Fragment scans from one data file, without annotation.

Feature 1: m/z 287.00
89.0000:20%
179.0000:100%
237.0000:13%
